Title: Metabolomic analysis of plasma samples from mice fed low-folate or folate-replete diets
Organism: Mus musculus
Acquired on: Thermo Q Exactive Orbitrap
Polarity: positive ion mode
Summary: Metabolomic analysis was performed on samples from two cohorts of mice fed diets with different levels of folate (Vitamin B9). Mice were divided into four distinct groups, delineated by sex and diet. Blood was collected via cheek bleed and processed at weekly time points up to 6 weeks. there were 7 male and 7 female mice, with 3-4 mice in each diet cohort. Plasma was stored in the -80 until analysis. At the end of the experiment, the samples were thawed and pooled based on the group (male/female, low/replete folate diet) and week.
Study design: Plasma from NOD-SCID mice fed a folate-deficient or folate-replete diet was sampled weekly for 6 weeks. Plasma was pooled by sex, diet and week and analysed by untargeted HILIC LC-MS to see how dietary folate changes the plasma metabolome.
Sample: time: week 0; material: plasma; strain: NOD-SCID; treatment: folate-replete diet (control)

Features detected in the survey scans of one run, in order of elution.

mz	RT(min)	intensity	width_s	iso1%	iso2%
125.107	6.54	1.8e5	80	-	-
515.333	6.54	1.8e5	25	-	-
249.185	6.54	1.4e5	72	-	-
139.052	6.54	1.4e5	8	-	-
878.936	6.54	1.2e5	9	-	-
150.078	6.54	9.2e4	9	-	-
167.034	6.54	7.5e4	13	-	-
172.116	6.56	3.6e5	213	-	-
186.124	6.56	3.3e5	134	-	-
370.355	6.56	1.6e5	18	-	-
251.139	6.56	1.3e5	20	-	-
212.087	6.58	7.0e5	77	-	-
282.120	6.58	6.9e5	17	-	-
121.966	6.58	3.4e5	126	-	-
212.081	6.58	2.9e5	14	-	-
350.102	6.58	1.9e5	20	-	-
452.155	6.58	1.8e5	18	-	-
843.070	6.58	1.7e5	26	-	-
829.146	6.58	1.7e5	37	-	-
113.071	6.58	1.6e5	51	-	-
237.196	6.58	1.3e5	19	-	-
195.123	6.58	1.1e5	17	-	-
434.039	6.58	8.6e4	14	-	-
212.177	6.60	3.1e5	35	-	-
878.605	6.60	2.8e5	24	-	-
218.175	6.60	2.2e5	14	-	-
126.055	6.60	2.0e5	17	-	-
877.769	6.62	3.8e5	36	-	-
237.911	6.62	2.5e5	39	-	-
138.060	6.62	2.4e5	12	-	-
84.044	6.62	2.1e5	20	-	-
212.077	6.62	1.7e5	40	-	-
168.069	6.64	4.7e5	57	-	-
872.707	6.64	2.7e5	7	-	-
171.077	6.64	2.5e5	14	-	-
828.142	6.64	2.2e5	13	-	-
199.064	6.64	1.9e5	14	-	-
190.108	6.64	1.8e5	58	-	-
135.107	6.64	1.6e5	12	-	-
173.137	6.64	1.3e5	36	-	-
535.090	6.64	1.1e5	20	-	-
124.039	6.64	8.4e4	12	-	-
519.116	6.66	7.4e5	21	20	-
130.061	6.66	5.6e5	14	-	-
172.061	6.66	5.6e5	15	-	-
423.183	6.66	3.6e5	40	-	-
144.066	6.66	2.6e5	19	-	-
174.113	6.66	1.8e5	21	-	-
154.086	6.66	1.3e5	28	-	-
140.082	6.66	1.3e5	21	-	-
193.159	6.66	9.0e4	18	-	-
341.149	6.66	7.8e4	8	-	-
393.177	6.66	7.7e4	10	-	-
129.066	6.68	2.2e5	28	-	-
837.614	6.68	1.3e5	30	-	-
229.199	6.68	7.3e4	9	-	-
211.069	6.70	7.2e5	13	-	-
266.075	6.70	3.9e5	17	-	-
204.087	6.70	3.3e5	18	-	-
498.137	6.70	2.5e5	21	-	-
455.180	6.71	4.2e5	15	-	-
143.082	6.71	2.3e5	15	-	-
186.076	6.71	2.0e5	38	-	-
186.113	6.71	1.3e5	15	-	-
158.081	6.71	1.1e5	57	-	-
228.050	6.71	9.3e4	7	-	-
234.918	6.71	8.7e4	11	-	-
878.271	6.73	4.3e5	21	-	-
487.178	6.73	3.1e5	13	-	-
244.079	6.73	2.9e5	27	-	-
162.076	6.73	1.4e5	30	-	-
367.143	6.73	1.0e5	11	-	-
307.140	6.73	9.3e4	8	-	-
382.877	6.73	9.2e4	9	-	-
304.900	6.73	8.7e4	15	-	-
119.016	6.75	2.9e5	15	-	-
140.118	6.75	1.9e5	49	-	-
182.067	6.75	1.8e5	17	-	-
840.398	6.75	1.2e5	11	-	-
206.140	6.75	9.5e4	5	-	-
520.340	6.75	8.7e4	9	-	-
453.144	6.75	8.7e4	11	-	-
878.104	6.77	5.1e5	41	-	-
139.044	6.77	3.2e5	12	-	-
229.155	6.77	1.5e5	44	-	-
219.196	6.77	1.2e5	52	-	-
99.055	6.77	1.2e5	39	-	-
878.932	6.77	1.1e5	7	-	-
224.113	6.77	1.1e5	12	-	-
135.143	6.77	9.9e4	50	-	-
162.113	6.79	2.6e5	24	-	-
752.660	6.79	2.3e5	24	-	-
752.518	6.79	1.6e5	14	-	-
134.060	6.79	1.6e5	17	-	-
139.042	6.79	1.4e5	11	-	-
391.961	6.79	1.3e5	28	-	-
87.511	6.79	1.2e5	9	-	-
122.043	6.79	1.2e5	9	-	-
318.191	6.79	1.1e5	13	-	-
123.092	6.79	8.4e4	9	-	-
212.116	6.79	7.4e4	17	-	-
235.913	6.81	8.6e5	58	-	-
315.166	6.81	4.3e5	14	-	-
150.113	6.81	2.5e5	14	-	-
286.076	6.81	1.7e5	13	-	-
291.031	6.81	1.7e5	13	-	-
167.107	6.81	1.4e5	26	-	-
234.072	6.81	1.2e5	30	-	-
227.064	6.81	1.1e5	11	-	-
136.062	6.81	9.6e4	26	-	-
208.108	6.81	7.8e4	15	-	-
204.134	6.83	6.4e5	18	-	-
768.907	6.83	6.4e5	50	-	-
140.048	6.83	4.8e5	14	-	-
113.107	6.83	3.1e5	17	-	-
212.012	6.83	2.5e5	7	-	-
145.986	6.83	2.5e5	132	-	-
754.218	6.83	1.3e5	12	-	-
149.060	6.83	1.1e5	42	-	-
190.098	6.83	9.8e4	24	-	-
161.092	6.83	9.3e4	15	-	-
380.174	6.83	8.6e4	12	-	-
322.187	6.83	7.9e4	13	-	-
114.055	6.85	7.5e5	17	-	-
134.081	6.85	2.6e5	17	-	-
193.095	6.85	1.8e5	72	-	-
319.136	6.85	1.5e5	14	-	-
93.045	6.85	1.5e5	9	-	-
322.847	6.85	1.1e5	31	-	-
157.084	6.85	1.0e5	25	-	-
128.082	6.85	7.5e4	12	-	-
170.097	6.87	4.0e5	303	-	-
828.644	6.87	3.5e5	28	-	-
280.139	6.87	2.3e5	18	-	-
828.895	6.87	2.2e5	18	-	-
241.998	6.87	2.2e5	13	-	-
752.946	6.87	2.0e5	32	-	-
105.954	6.87	1.9e5	95	-	-
230.114	6.87	1.5e5	23	-	-
172.153	6.87	1.2e5	30	-	-
615.328	6.87	1.2e5	9	-	-
157.097	6.87	1.1e5	34	-	-
180.077	6.87	1.1e5	13	-	-
394.189	6.87	9.6e4	24	-	-
118.123	6.89	5.6e5	17	-	-
877.937	6.89	4.9e5	19	59	-
272.076	6.89	3.2e5	14	-	-
139.094	6.89	2.7e5	13	-	-
218.114	6.89	2.6e5	15	-	-
209.056	6.89	2.0e5	14	-	-
139.008	6.89	2.0e5	11	-	-
132.066	6.89	1.6e5	15	-	-
343.161	6.89	1.4e5	14	-	-
212.033	6.89	1.3e5	27	-	-
243.997	6.89	1.1e5	9	-	-
434.334	6.89	1.1e5	15	-	-
139.055	6.91	3.5e5	14	-	-
159.077	6.91	3.1e5	14	-	-
188.128	6.91	2.8e5	18	-	-
405.199	6.91	2.0e5	33	-	-
261.121	6.91	1.5e5	31	-	-
730.370	6.91	1.5e5	19	-	-
154.044	6.91	1.3e5	40	-	-
868.557	6.91	1.0e5	6	-	-
775.154	6.91	9.3e4	5	-	-
804.550	6.91	8.9e4	12	-	-
843.071	6.91	8.8e4	8	-	-
213.160	6.91	7.3e4	21	-	-
212.106	6.93	6.0e5	30	-	-
871.276	6.93	4.3e5	44	-	-
240.096	6.93	3.3e5	11	-	-
245.077	6.93	2.2e5	15	-	-
774.403	6.93	2.0e5	21	-	-
614.180	6.93	1.9e5	76	-	-
135.107	6.93	1.6e5	17	-	-
876.562	6.93	1.1e5	6	-	-
331.002	6.93	1.0e5	19	-	-
253.105	6.93	9.8e4	14	-	-
114.066	6.93	9.4e4	21	-	-
100.112	6.93	7.5e4	6	-	-
201.087	6.95	4.4e5	13	-	-
188.103	6.95	3.1e5	14	-	-
74.024	6.95	2.5e5	11	-	-
874.136	6.95	1.6e5	12	-	-
182.081	6.95	1.6e5	14	-	-
84.396	6.95	1.4e5	7	-	-
203.053	6.95	1.4e5	11	-	-
228.123	6.95	1.0e5	12	-	-
173.117	6.95	9.9e4	46	-	-
478.146	6.95	8.2e4	10	-	-
208.064	6.95	7.5e4	10	-	-
213.113	6.97	1.4e5	54	-	-
396.916	6.97	1.3e5	34	-	-
828.549	6.97	1.2e5	23	-	-
874.276	6.97	1.2e5	6	-	-
762.241	6.97	1.2e5	10	-	-
111.055	6.99	3.1e5	25	-	-
187.058	6.99	2.8e5	12	-	-
87.511	6.99	1.2e5	11	-	-
180.102	6.99	1.2e5	42	-	-
212.128	6.99	1.1e5	20	-	-
520.340	6.99	1.1e5	6	-	-
104.099	6.99	9.7e4	8	-	-
144.928	6.99	8.5e4	17	-	-
340.187	6.99	8.3e4	8	-	-
168.077	6.99	8.1e4	10	-	-
155.082	6.99	7.8e4	8	-	-
317.207	7.01	2.6e5	13	-	-
198.124	7.01	1.9e5	19	-	-
268.062	7.01	1.6e5	15	-	-
378.085	7.01	1.4e5	13	-	-
84.508	7.01	1.1e5	5	-	-
104.043	7.01	1.0e5	6	-	-
304.899	7.01	9.5e4	5	-	-
523.300	7.01	7.5e4	10	-	-
166.072	7.03	3.5e5	15	-	-
186.160	7.03	1.9e5	96	-	-
324.846	7.03	1.4e5	45	-	-
234.918	7.03	8.2e4	6	-	-
212.061	7.03	7.8e4	10	-	-
729.870	7.05	2.5e5	28	-	-
120.066	7.05	1.3e5	38	-	-
341.174	7.05	1.3e5	11	-	-
163.075	7.05	1.1e5	55	-	-
226.107	7.05	8.8e4	13	-	-
232.118	7.05	8.0e4	8	-	-
769.408	7.07	5.1e5	31	-	-
217.155	7.07	4.1e5	19	-	-
198.113	7.07	1.0e5	31	-	-
226.180	7.07	9.8e4	19	-	-
870.417	7.09	7.0e5	12	-	-
84.081	7.09	5.4e5	14	-	-
129.102	7.09	5.3e5	14	-	-
244.118	7.09	1.2e5	25	-	-
729.368	7.11	2.9e5	23	-	-
187.108	7.11	1.8e5	27	-	-
168.066	7.11	1.5e5	27	-	-
781.406	7.11	1.1e5	13	-	-
97.014	7.11	9.7e4	13	-	-
827.263	7.11	8.2e4	10	-	-
834.815	7.13	5.4e5	7	-	-
500.297	7.13	3.2e5	18	-	-
257.074	7.13	3.1e5	14	-	-
212.178	7.13	2.7e5	25	-	-
911.686	7.13	2.4e5	34	-	-
501.317	7.13	2.0e5	20	-	-
84.396	7.13	1.6e5	8	-	-
125.000	7.13	1.4e5	42	-	-
416.028	7.13	1.3e5	10	-	-
195.123	7.13	7.5e4	5	-	-
871.133	7.15	8.8e5	14	-	-
970.365	7.15	2.9e5	8	-	-
835.218	7.15	2.4e5	11	-	-
96.081	7.15	1.8e5	13	-	-
273.041	7.15	1.7e5	13	-	-
447.347	7.15	1.6e5	62	-	-
156.138	7.15	1.5e5	71	-	-
225.123	7.15	1.5e5	14	-	-
192.075	7.15	1.4e5	17	-	-
833.587	7.15	1.3e5	13	-	-
96.068	7.15	1.2e5	8	-	-
744.553	7.15	1.2e5	13	-	-
84.508	7.15	1.2e5	11	-	-
434.335	7.15	1.1e5	17	-	-
317.111	7.15	1.1e5	11	-	-
237.196	7.15	8.5e4	30	-	-
733.255	7.17	7.0e5	17	-	-
162.050	7.17	5.1e5	15	-	-
768.656	7.17	4.6e5	50	134	-
118.091	7.17	3.5e5	14	-	-
178.107	7.17	3.0e5	12	-	-
356.218	7.17	1.7e5	17	-	-
879.098	7.17	1.7e5	14	-	-
232.014	7.17	1.6e5	12	-	-
97.046	7.17	1.1e5	7	-	-
657.203	7.17	1.1e5	47	-	-
182.048	7.17	7.6e4	7	-	-
262.091	7.19	3.7e5	15	-	-
87.399	7.19	3.0e5	96	-	-
171.090	7.19	2.9e5	15	-	-
150.058	7.19	2.9e5	12	-	-
547.634	7.19	2.6e5	21	-	-
985.477	7.19	2.5e5	12	-	-
871.562	7.19	2.2e5	15	-	-
176.128	7.19	1.8e5	17	-	-
84.396	7.19	1.6e5	12	-	-
87.511	7.19	1.2e5	7	-	-
97.029	7.19	1.1e5	27	-	-
837.616	7.19	1.0e5	8	-	-
172.153	7.19	9.7e4	8	-	-
96.998	7.19	7.6e4	20	-	-
927.574	7.21	7.6e5	24	-	-
159.113	7.21	2.9e5	13	-	-
119.083	7.21	2.6e5	14	-	-
283.126	7.21	2.4e5	17	-	-
769.909	7.21	1.8e5	42	-	-
854.553	7.21	1.5e5	11	-	-
827.405	7.21	1.5e5	19	-	-
828.142	7.21	1.3e5	8	-	-
157.084	7.21	1.3e5	8	-	-
867.108	7.21	1.2e5	12	-	-
422.184	7.21	1.1e5	8	-	-
196.064	7.21	9.9e4	9	-	-
72.065	7.21	9.9e4	8	-	-
421.200	7.21	8.8e4	15	-	-
734.258	7.23	3.1e5	18	-	-
245.150	7.23	2.6e5	14	-	-
123.097	7.23	2.2e5	17	-	-
964.303	7.23	1.7e5	13	-	-
246.134	7.23	1.3e5	15	-	-
175.090	7.23	9.7e4	20	-	-
893.147	7.25	6.8e5	15	-	-
118.121	7.25	1.9e5	15	-	-
373.138	7.25	1.7e5	14	-	-
876.419	7.25	1.7e5	14	-	-
97.014	7.25	1.6e5	12	-	-
109.076	7.25	1.5e5	20	-	-
790.618	7.25	1.3e5	14	-	-
756.552	7.25	1.2e5	27	-	-
228.123	7.25	1.0e5	19	-	-
834.517	7.27	5.1e5	9	76	-
911.436	7.27	4.3e5	38	-	-
985.308	7.27	3.4e5	19	-	-
854.984	7.27	2.8e5	14	-	-
820.946	7.27	2.0e5	17	53	-
135.107	7.27	2.0e5	17	-	-
728.948	7.27	1.4e5	9	-	-
87.511	7.27	1.3e5	6	-	-
135.144	7.27	7.8e4	7	-	-
834.418	7.29	5.4e5	13	107	-
304.175	7.29	2.4e5	15	-	-
679.441	7.29	1.8e5	7	-	-
800.615	7.29	1.6e5	37	-	-
971.032	7.29	1.5e5	9	-	-
84.508	7.29	1.0e5	7	-	-
927.796	7.31	4.8e5	15	-	-
985.643	7.31	1.9e5	17	-	-
97.062	7.31	9.3e4	6	-	-
306.081	7.33	8.2e5	15	16	-
910.683	7.33	8.1e5	27	-	-
893.290	7.33	4.9e5	21	-	-
926.906	7.33	3.4e5	36	92	-
547.300	7.33	3.1e5	25	-	-
81.045	7.33	2.0e5	20	-	-
854.839	7.33	1.9e5	14	-	-
769.659	7.33	1.8e5	6	-	-
197.053	7.33	1.3e5	7	-	-
156.102	7.33	1.0e5	8	-	-
305.111	7.33	9.8e4	7	-	-
116.064	7.35	2.5e5	14	-	-
175.071	7.35	2.0e5	12	-	-
212.111	7.35	1.8e5	23	-	-
240.142	7.35	1.7e5	26	-	-
321.082	7.35	1.6e5	14	-	-
860.423	7.35	1.3e5	8	-	-
84.044	7.35	8.9e4	12	-	-
127.050	7.37	9.3e5	13	-	-
927.017	7.37	8.3e5	9	137	-
873.994	7.37	7.3e5	18	-	-
368.094	7.37	4.5e5	14	-	-
879.262	7.37	1.9e5	5	-	-
343.063	7.37	1.9e5	9	-	-
197.129	7.37	1.7e5	43	-	-
876.884	7.37	1.5e5	12	-	-
896.431	7.37	1.4e5	13	-	-
195.123	7.37	1.3e5	12	-	-
763.869	7.39	9.3e5	26	-	-
834.817	7.39	8.5e5	13	-	-
834.717	7.39	6.0e5	26	-	-
212.105	7.39	5.0e5	25	-	-
871.420	7.39	3.7e5	46	-	-
893.720	7.39	3.5e5	5	-	-
834.315	7.39	2.9e5	19	60	-
97.015	7.39	2.0e5	23	-	-
158.045	7.39	1.9e5	9	-	-
145.050	7.39	1.7e5	15	-	-
135.107	7.39	1.6e5	7	-	-
97.046	7.39	1.5e5	20	-	-
728.748	7.39	1.3e5	19	-	-
213.113	7.39	1.1e5	23	-	-
893.004	7.41	8.2e5	31	-	-
322.055	7.41	3.5e5	14	-	-
155.011	7.41	3.1e5	9	-	-
212.174	7.41	1.7e5	8	-	-
390.076	7.41	1.4e5	9	-	-
177.087	7.41	1.4e5	9	-	-
763.742	7.43	3.3e5	28	-	-
96.998	7.43	1.9e5	18	-	-
852.745	7.43	1.7e5	21	131	-
758.742	7.43	1.4e5	9	-	-
87.044	7.43	1.4e5	24	-	-
149.060	7.43	9.7e4	15	-	-
133.086	7.43	8.4e4	9	-	-
927.129	7.45	9.2e5	23	-	-
116.103	7.45	6.7e5	7	-	-
826.976	7.45	6.2e5	6	-	-
874.136	7.45	5.4e5	12	-	-
194.102	7.45	2.8e5	14	-	-
964.304	7.45	2.0e5	14	-	-
97.030	7.45	1.9e5	34	-	-
